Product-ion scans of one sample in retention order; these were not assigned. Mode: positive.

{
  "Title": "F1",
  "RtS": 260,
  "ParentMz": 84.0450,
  "productMz": [84.0450, 56.0503],
  "abundance": [100, 20]
}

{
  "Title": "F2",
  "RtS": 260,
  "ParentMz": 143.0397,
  "productMz": [120.0238, 97.0081, 118.9675, 138.0343, 69.0341, 102.0133, 78.9974, 125.0231, 60.9872, 119.9679, 72.0814],
  "abundance": [100, 33, 26, 18, 16, 12, 11, 10, 4, 4, 3]
}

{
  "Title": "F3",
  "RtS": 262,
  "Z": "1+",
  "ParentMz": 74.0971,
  "productMz": [74.0970, 56.0502, 57.0342, 57.0706, 70.4784],
  "abundance": [100, 34, 12, 2, 2]
}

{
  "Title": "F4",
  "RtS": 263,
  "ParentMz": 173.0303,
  "productMz": [122.0194, 150.0141, 132.0036, 99.0036, 173.0300, 145.0352, 149.9797, 131.9681, 148.9769, 130.9664, 107.9508, 104.0088, 89.9403, 80.9931, 72.9378, 125.9609, 97.0080],
  "abundance": [100, 95, 38, 29, 14, 9, 8, 7, 6, 6, 6, 5, 5, 4, 3, 3, 3]
}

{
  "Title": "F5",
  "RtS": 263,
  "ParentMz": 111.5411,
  "productMz": [89.0023, 88.0047, 98.0076, 97.0099, 100.0111, 79.9972, 77.0134, 57.9355],
  "abundance": [100, 99, 60, 53, 10, 4, 4, 3]
}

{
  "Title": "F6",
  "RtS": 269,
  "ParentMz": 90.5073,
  "productMz": [72.0814, 56.9656, 56.3112, 64.5275],
  "abundance": [100, 35, 5, 5]
}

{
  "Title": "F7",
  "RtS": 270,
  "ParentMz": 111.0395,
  "productMz": [88.0047, 97.0099, 78.9993, 100.0113, 106.0152],
  "abundance": [100, 60, 4, 3, 3]
}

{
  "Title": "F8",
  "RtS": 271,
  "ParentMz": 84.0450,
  "productMz": [84.0449, 56.0503],
  "abundance": [100, 20]
}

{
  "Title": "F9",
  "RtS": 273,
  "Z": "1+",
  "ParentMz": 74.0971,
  "productMz": [74.0970, 56.0503, 57.0342, 57.0706, 57.0454],
  "abundance": [100, 30, 11, 2, 1]
}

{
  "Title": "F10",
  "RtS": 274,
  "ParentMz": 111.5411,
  "productMz": [89.0024, 88.0047, 98.0076, 97.0100, 100.0111, 79.9976, 77.0136],
  "abundance": [100, 92, 53, 46, 13, 4, 4]
}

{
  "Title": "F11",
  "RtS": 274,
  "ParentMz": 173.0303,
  "productMz": [122.0194, 150.0142, 132.0037, 99.0037, 173.0299, 145.0353, 149.9793, 130.9666, 107.9508, 131.9686, 148.9771, 89.9403, 104.0090, 97.0081, 80.9931, 72.9377, 125.9612],
  "abundance": [100, 100, 40, 33, 13, 9, 9, 7, 7, 6, 6, 6, 5, 4, 4, 3, 3]
}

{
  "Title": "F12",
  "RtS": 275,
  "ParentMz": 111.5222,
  "productMz": [88.0047, 89.0023, 97.0099, 98.0076, 100.0111, 78.9994, 57.9355],
  "abundance": [100, 56, 52, 27, 10, 4, 3]
}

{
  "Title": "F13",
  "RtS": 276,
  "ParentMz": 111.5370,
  "productMz": [89.0024, 88.0047, 98.0076, 97.0099, 100.0111, 77.0135, 78.9996, 68.0081, 79.9972],
  "abundance": [100, 98, 63, 57, 12, 5, 5, 5, 4]
}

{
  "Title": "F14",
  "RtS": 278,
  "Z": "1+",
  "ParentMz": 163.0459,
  "productMz": [140.0298, 139.9822, 163.0459, 116.9664, 80.9456, 98.9560, 138.0342, 122.0193, 121.9568],
  "abundance": [100, 80, 54, 41, 22, 8, 7, 6, 5]
}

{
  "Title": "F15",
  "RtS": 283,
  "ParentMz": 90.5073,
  "productMz": [72.0814, 56.9655, 70.9731, 70.0660, 78.0540],
  "abundance": [100, 7, 7, 5, 3]
}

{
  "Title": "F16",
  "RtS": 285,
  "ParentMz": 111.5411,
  "productMz": [89.0023, 88.0047, 97.0099, 98.0076, 100.0115, 77.0135, 78.9996, 79.9972, 107.0127, 57.9356],
  "abundance": [100, 93, 50, 46, 15, 5, 4, 4, 4, 3]
}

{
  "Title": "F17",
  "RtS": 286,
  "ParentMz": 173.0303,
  "productMz": [122.0194, 150.0142, 132.0037, 99.0037, 173.0300, 145.0352, 149.9797, 148.9770, 130.9665, 131.9681, 107.9508, 104.0089, 89.9403, 80.9932, 97.0081, 72.9377],
  "abundance": [100, 96, 38, 28, 15, 9, 8, 7, 6, 6, 6, 5, 5, 4, 4, 3]
}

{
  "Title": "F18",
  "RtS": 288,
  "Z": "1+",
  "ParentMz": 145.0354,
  "productMz": [122.0194, 121.9664, 145.0353, 97.0081, 78.9976, 99.0445, 62.9298, 104.0091, 60.9872, 140.0300],
  "abundance": [100, 15, 15, 12, 7, 6, 5, 4, 3, 3]
}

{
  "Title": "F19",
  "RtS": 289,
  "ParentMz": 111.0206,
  "productMz": [88.0048, 97.0100, 100.0113, 78.9994, 106.0153],
  "abundance": [100, 53, 5, 4, 3]
}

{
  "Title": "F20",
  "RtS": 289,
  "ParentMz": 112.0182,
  "productMz": [89.0024, 98.0076, 100.0114, 88.0048, 112.0182, 79.9967],
  "abundance": [100, 62, 7, 6, 4, 4]
}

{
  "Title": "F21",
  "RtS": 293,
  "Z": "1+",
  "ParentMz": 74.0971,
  "productMz": [74.0970, 56.0503, 57.0343, 57.0706],
  "abundance": [100, 34, 12, 2]
}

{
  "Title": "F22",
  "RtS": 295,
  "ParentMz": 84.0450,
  "productMz": [84.0449, 56.0502],
  "abundance": [100, 19]
}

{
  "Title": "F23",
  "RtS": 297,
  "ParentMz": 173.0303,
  "productMz": [122.0195, 150.0142, 132.0038, 99.0037, 173.0301, 145.0354, 149.9797, 131.9682, 148.9772, 107.9508, 104.0089, 80.9932, 130.9664, 89.9404, 97.0081, 72.9378, 125.9611],
  "abundance": [100, 94, 40, 31, 17, 11, 8, 7, 7, 6, 6, 5, 5, 4, 4, 4, 3]
}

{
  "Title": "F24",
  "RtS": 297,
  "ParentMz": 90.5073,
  "productMz": [72.0814, 56.9655, 73.9789],
  "abundance": [100, 21, 5]
}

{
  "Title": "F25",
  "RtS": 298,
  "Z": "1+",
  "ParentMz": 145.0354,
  "productMz": [122.0195, 121.9664, 145.0354, 97.0080, 62.9298, 78.9976, 99.0445, 140.0299, 104.0090, 60.9872, 100.1127],
  "abundance": [100, 16, 14, 11, 6, 6, 5, 4, 4, 4, 3]
}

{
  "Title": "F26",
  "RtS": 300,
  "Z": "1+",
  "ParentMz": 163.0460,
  "productMz": [140.0299, 163.0460, 139.9823, 116.9664, 80.9457, 105.0340, 138.0345, 122.0193, 121.9572, 98.9558],
  "abundance": [100, 58, 56, 31, 18, 8, 7, 6, 6, 5]
}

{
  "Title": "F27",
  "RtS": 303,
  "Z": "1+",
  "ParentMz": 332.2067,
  "productMz": [285.8524, 308.8690, 308.8996, 286.8606, 268.8492, 303.8624, 290.8557, 285.8819, 302.3230],
  "abundance": [100, 85, 12, 9, 7, 7, 6, 6, 5]
}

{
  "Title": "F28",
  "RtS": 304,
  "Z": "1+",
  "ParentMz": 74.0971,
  "productMz": [74.0970, 56.0503, 57.0343, 57.0706],
  "abundance": [100, 26, 13, 2]
}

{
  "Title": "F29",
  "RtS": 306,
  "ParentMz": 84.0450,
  "productMz": [84.0449, 56.0503],
  "abundance": [100, 18]
}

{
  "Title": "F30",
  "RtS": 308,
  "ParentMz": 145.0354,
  "productMz": [122.0195, 121.9664, 145.0353, 97.0081, 62.9298, 99.0445, 78.9976, 140.0297, 104.0088, 100.1127, 103.9559],
  "abundance": [100, 17, 17, 13, 8, 7, 6, 4, 4, 4, 3]
}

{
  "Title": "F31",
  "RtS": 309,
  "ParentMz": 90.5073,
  "productMz": [72.0814, 56.9655, 51.0141],
  "abundance": [100, 6, 4]
}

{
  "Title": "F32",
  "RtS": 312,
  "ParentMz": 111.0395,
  "productMz": [88.0047, 97.0099, 100.0113, 78.9994, 106.0150],
  "abundance": [100, 55, 5, 5, 5]
}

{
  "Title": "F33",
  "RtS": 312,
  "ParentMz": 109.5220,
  "productMz": [87.0045, 96.0097, 77.9992, 98.0139, 82.0657, 74.9982, 86.0069, 90.9480, 72.9375, 67.0549],
  "abundance": [100, 14, 11, 10, 4, 4, 4, 3, 3, 3]
}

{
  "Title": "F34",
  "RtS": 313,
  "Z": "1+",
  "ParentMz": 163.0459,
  "productMz": [140.0299, 139.9823, 163.0460, 116.9664, 80.9456, 138.0343, 122.0194, 121.9569, 98.9560, 105.0338],
  "abundance": [100, 63, 57, 29, 16, 8, 7, 6, 6, 4]
}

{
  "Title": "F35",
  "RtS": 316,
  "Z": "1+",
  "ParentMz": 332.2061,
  "productMz": [285.8528, 308.8690, 303.8625, 286.8611, 72.1061],
  "abundance": [100, 80, 21, 11, 5]
}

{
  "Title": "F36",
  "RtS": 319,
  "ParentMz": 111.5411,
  "productMz": [89.0023, 88.0048, 97.0100, 98.0077, 100.0113, 106.0153, 78.9998],
  "abundance": [100, 99, 65, 58, 23, 6, 5]
}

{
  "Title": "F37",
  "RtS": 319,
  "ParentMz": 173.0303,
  "productMz": [122.0194, 150.0142, 132.0037, 99.0037, 173.0300, 145.0353, 131.9683, 130.9666, 104.0089, 149.9787, 148.9771, 107.9507, 97.0082, 80.9932, 89.9404, 72.9378],
  "abundance": [100, 92, 37, 29, 17, 11, 7, 6, 6, 6, 5, 4, 4, 4, 4, 3]
}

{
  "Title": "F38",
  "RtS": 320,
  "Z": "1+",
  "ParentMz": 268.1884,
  "productMz": [268.1880, 250.1774, 221.9062, 193.9114, 226.9538, 220.9058, 244.9642, 244.9223, 203.8957, 192.9115, 211.9215, 185.9278, 136.0619, 210.9216, 89.0601, 239.9169, 57.0537, 248.1065, 52.9717, 142.1774, 73.0289, 203.9394],
  "abundance": [100, 37, 15, 6, 5, 5, 2, 2, 2, 2, 2, 2, 2, 2, 2, 2, 1, 1, 1, 1, 1, 1]
}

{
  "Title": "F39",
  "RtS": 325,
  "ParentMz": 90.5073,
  "productMz": [72.0814, 70.8817, 73.0212, 70.8784, 82.9314],
  "abundance": [100, 12, 7, 6, 5]
}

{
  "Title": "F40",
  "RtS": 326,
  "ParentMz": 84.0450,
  "productMz": [84.0450, 56.0503],
  "abundance": [100, 19]
}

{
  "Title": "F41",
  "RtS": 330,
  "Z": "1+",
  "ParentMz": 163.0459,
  "productMz": [140.0299, 163.0460, 139.9822, 116.9665, 80.9456, 138.0342, 121.9569, 122.0192, 98.9559, 84.9602, 80.9307],
  "abundance": [100, 59, 49, 23, 19, 7, 7, 7, 5, 4, 3]
}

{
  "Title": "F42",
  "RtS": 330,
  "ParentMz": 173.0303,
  "productMz": [122.0194, 150.0142, 132.0037, 99.0037, 173.0300, 145.0353, 149.9800, 148.9772, 130.9665, 104.0090, 131.9682, 80.9931, 97.0081, 107.9506, 89.9404],
  "abundance": [100, 86, 39, 29, 19, 13, 6, 6, 6, 6, 5, 4, 4, 4, 3]
}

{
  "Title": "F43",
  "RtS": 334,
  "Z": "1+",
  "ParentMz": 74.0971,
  "productMz": [74.0970, 56.0502, 57.0343, 70.1230, 57.0706],
  "abundance": [100, 25, 11, 2, 1]
}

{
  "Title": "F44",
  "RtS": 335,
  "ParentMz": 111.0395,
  "productMz": [88.0047, 97.0099, 100.0111, 106.0151],
  "abundance": [100, 57, 4, 3]
}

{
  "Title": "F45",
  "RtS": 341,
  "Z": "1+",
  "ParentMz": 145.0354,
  "productMz": [122.0194, 121.9664, 145.0352, 97.0080, 62.9297, 99.0444, 78.9976, 140.0298, 103.9557, 104.0089, 60.9872, 100.1128],
  "abundance": [100, 31, 19, 13, 12, 8, 6, 6, 4, 4, 3, 3]
}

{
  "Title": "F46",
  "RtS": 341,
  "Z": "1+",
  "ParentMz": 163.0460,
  "productMz": [140.0298, 163.0459, 139.9822, 116.9664, 80.9455, 121.9568, 122.0192, 138.0344, 84.9602, 98.9560, 80.9308],
  "abundance": [100, 56, 50, 26, 16, 8, 6, 6, 5, 4, 4]
}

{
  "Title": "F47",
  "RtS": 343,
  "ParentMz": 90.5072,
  "productMz": [72.0814, 70.0204],
  "abundance": [100, 32]
}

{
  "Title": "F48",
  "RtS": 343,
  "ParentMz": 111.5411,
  "productMz": [88.0048, 89.0024, 97.0100, 98.0077, 100.0113, 78.9995, 67.9906],
  "abundance": [100, 85, 56, 52, 19, 3, 3]
}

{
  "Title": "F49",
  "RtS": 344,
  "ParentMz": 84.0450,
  "productMz": [84.0449, 56.0503],
  "abundance": [100, 19]
}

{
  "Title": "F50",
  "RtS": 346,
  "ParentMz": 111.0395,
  "productMz": [88.0047, 97.0099, 100.0113, 78.9995],
  "abundance": [100, 56, 6, 5]
}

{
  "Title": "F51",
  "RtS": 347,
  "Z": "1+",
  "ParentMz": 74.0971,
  "productMz": [74.0970, 56.0502, 57.0343, 57.0706],
  "abundance": [100, 25, 11, 2]
}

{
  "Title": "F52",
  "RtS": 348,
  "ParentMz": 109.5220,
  "productMz": [87.0045, 96.0097, 77.9993, 98.0139, 67.0550, 82.0655, 90.9484],
  "abundance": [100, 13, 12, 9, 3, 3, 3]
}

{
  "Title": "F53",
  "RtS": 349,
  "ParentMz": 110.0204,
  "productMz": [87.0045, 96.0097, 77.9993, 72.9377, 110.0202, 98.0140],
  "abundance": [100, 11, 11, 4, 4, 3]
}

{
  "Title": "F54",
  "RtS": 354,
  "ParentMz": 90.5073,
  "productMz": [72.0814, 70.0658, 72.0450, 88.0232],
  "abundance": [100, 6, 4, 4]
}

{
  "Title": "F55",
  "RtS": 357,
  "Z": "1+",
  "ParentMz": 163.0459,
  "productMz": [140.0299, 163.0461, 139.9822, 116.9665, 80.9457, 121.9571, 138.0344, 122.0195, 80.9308, 84.9603, 105.0340, 98.9560],
  "abundance": [100, 60, 47, 22, 13, 10, 7, 6, 6, 4, 3, 3]
}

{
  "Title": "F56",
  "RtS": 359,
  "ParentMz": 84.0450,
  "productMz": [84.0450, 56.0503],
  "abundance": [100, 19]
}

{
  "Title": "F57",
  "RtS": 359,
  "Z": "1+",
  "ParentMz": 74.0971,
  "productMz": [74.0970, 56.0503, 57.0343, 57.0706, 70.2021],
  "abundance": [100, 21, 8, 2, 1]
}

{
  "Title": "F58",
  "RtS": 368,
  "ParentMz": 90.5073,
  "productMz": [72.0814, 72.0450],
  "abundance": [100, 6]
}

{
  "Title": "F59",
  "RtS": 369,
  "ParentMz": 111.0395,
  "productMz": [88.0047, 97.0100, 100.0112, 106.0151],
  "abundance": [100, 50, 5, 4]
}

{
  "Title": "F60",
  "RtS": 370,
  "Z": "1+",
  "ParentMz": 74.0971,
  "productMz": [74.0971, 56.0503, 57.0343, 57.0705],
  "abundance": [100, 20, 9, 2]
}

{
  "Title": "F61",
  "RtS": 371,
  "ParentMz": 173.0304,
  "productMz": [122.0195, 150.0143, 132.0037, 99.0037, 173.0299, 145.0353, 104.0089, 130.9666, 149.9787, 80.9931, 148.9770, 131.9680, 107.9511, 89.9404, 97.0082],
  "abundance": [100, 88, 38, 29, 20, 14, 6, 5, 5, 4, 4, 4, 3, 3, 3]
}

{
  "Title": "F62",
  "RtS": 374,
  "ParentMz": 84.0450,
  "productMz": [84.0449, 56.0502],
  "abundance": [100, 20]
}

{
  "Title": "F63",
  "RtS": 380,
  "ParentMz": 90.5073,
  "productMz": [72.0814, 70.6854, 70.6818, 65.0394, 53.6511, 72.3823, 58.4749, 56.5100],
  "abundance": [100, 17, 8, 6, 5, 4, 4, 4]
}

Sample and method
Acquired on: Q Exactive
Method: polar C18, positive mode, Q Exactive
Run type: blank
Project: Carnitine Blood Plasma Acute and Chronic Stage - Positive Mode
